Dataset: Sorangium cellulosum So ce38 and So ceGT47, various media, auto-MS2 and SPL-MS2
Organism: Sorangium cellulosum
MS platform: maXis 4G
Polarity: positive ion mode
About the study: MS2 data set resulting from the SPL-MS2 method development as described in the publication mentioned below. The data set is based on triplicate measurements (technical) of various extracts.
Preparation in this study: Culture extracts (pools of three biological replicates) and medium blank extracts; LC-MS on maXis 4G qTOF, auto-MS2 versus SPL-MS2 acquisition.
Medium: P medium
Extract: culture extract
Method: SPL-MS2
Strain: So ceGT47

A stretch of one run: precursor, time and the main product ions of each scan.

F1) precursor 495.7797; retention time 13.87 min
idx|m/z|Intensity
1|325.2733|999
2|326.2773|237
3|399.1755|225
4|187.1478|110
5|367.2649|103
6|287.1649|87
7|173.0224|81
8|211.1495|77
9|441.2962|76
10|207.1003|72
11|185.1329|66
12|365.2441|66
13|247.0589|62
14|313.2512|62
15|223.1475|62
16|273.1523|60
17|225.1104|51
18|215.1828|48

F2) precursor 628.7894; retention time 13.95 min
idx|m/z|Intensity
1|250.1262|999
2|610.3551|668
3|474.2307|457
4|611.3593|370
5|268.1363|330
6|456.2201|264
7|251.1294|178
8|475.2329|171
9|592.3444|141
10|612.3613|110
11|278.1207|107
12|386.2126|105
13|438.2067|96
14|296.1335|64
15|252.1225|59
16|476.2333|59
17|266.1222|58
18|428.2248|56

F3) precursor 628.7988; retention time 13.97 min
idx|m/z|Intensity
1|250.1259|999
2|610.3542|665
3|474.2296|514
4|611.3578|305
5|268.1369|206
6|251.1282|204
7|456.2207|181
8|475.2318|145
9|278.1210|114
10|592.3419|95
11|457.2231|89
12|612.3562|85
13|266.1226|81
14|438.2086|79
15|473.2886|72
16|398.2127|65
17|296.1317|59
18|267.1269|59

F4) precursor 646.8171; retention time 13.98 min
idx|m/z|Intensity
1|250.1264|999
2|610.3550|690
3|474.2305|435
4|628.3662|360
5|611.3570|285
6|264.1417|205
7|456.2185|189
8|268.1368|188
9|251.1293|172
10|475.2325|146
11|629.3680|138
12|592.3417|124
13|278.1211|108
14|612.3565|90
15|630.3699|81
16|386.2137|75
17|457.2202|67
18|574.3335|65

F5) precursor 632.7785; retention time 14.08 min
idx|m/z|Intensity
1|250.1265|999
2|596.3394|624
3|578.3281|532
4|597.3420|335
5|278.1205|276
6|372.1983|227
7|251.1290|226
8|579.3314|195
9|460.2147|187
10|266.1214|183
11|354.1882|173
12|560.3181|157
13|442.2039|149
14|268.1362|139
15|430.2040|128
16|598.3423|104
17|296.1310|95
18|561.3240|95

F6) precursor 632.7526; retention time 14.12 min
idx|m/z|Intensity
1|250.1267|999
2|596.3408|709
3|578.3300|461
4|278.1213|260
5|597.3435|244
6|354.1880|186
7|372.1991|183
8|579.3326|178
9|460.2151|174
10|266.1215|165
11|251.1295|161
12|560.3191|139
13|442.2036|119
14|268.1364|114
15|430.2041|104
16|400.1936|101
17|296.1317|95
18|614.3496|94

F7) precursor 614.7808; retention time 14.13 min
idx|m/z|Intensity
1|596.3395|999
2|250.1257|756
3|578.3300|572
4|597.3416|481
5|278.1219|380
6|579.3309|276
7|372.1981|191
8|266.1217|187
9|560.3185|178
10|460.2134|164
11|430.2023|158
12|442.2049|136
13|354.1870|126
14|400.1936|111
15|580.3320|105
16|561.3235|102
17|402.2096|101
18|384.1987|94

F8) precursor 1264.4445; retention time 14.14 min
idx|m/z|Intensity
1|596.3402|999
2|614.3505|577
3|597.3427|402
4|615.3539|271
5|598.3420|144
6|578.3286|132
7|616.3517|68
8|560.3188|41
9|579.3317|39
10|632.3579|32
11|250.1260|29
12|599.3447|28
13|278.1218|26
14|617.3480|24

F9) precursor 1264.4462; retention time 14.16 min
idx|m/z|Intensity
1|596.3391|999
2|614.3495|814
3|597.3423|394
4|632.3608|320
5|615.3519|283
6|633.3646|128
7|598.3428|111
8|578.3275|89
9|616.3500|71
10|1134.6560|63
11|579.3304|62
12|1128.6433|52
13|250.1251|51
14|1135.6593|43
15|1129.6445|33
16|278.1199|31
17|1136.6565|30
18|354.1874|29

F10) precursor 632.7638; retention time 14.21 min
idx|m/z|Intensity
1|250.1265|999
2|596.3400|896
3|578.3279|447
4|278.1206|395
5|354.1880|358
6|460.2125|273
7|251.1279|268
8|597.3404|268
9|614.3443|223
10|560.3217|213
11|579.3330|193
12|430.2022|189
13|189.1291|176
14|266.1198|174
15|372.1977|172
16|268.1343|165
17|442.2036|139
18|400.1941|133

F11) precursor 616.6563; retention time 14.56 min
idx|m/z|Intensity
1|250.1261|999
2|444.2202|943
3|598.3559|599
4|426.2089|433
5|445.2228|328
6|268.1358|323
7|599.3578|260
8|580.3447|209
9|278.1206|193
10|251.1291|159
11|266.1207|146
12|427.2117|146
13|581.3476|106
14|372.1986|95
15|562.3328|95
16|446.2209|85
17|600.3553|81
18|269.1407|81

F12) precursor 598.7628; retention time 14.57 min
idx|m/z|Intensity
1|250.1265|999
2|444.2191|931
3|426.2077|404
4|580.3441|348
5|445.2221|339
6|581.3473|279
7|278.1222|230
8|268.1371|198
9|266.1207|179
10|251.1300|162
11|427.2129|142
12|446.2198|134
13|562.3321|131
14|296.1311|85
15|372.1990|78
16|358.1847|75
17|563.3384|73
18|313.2085|73
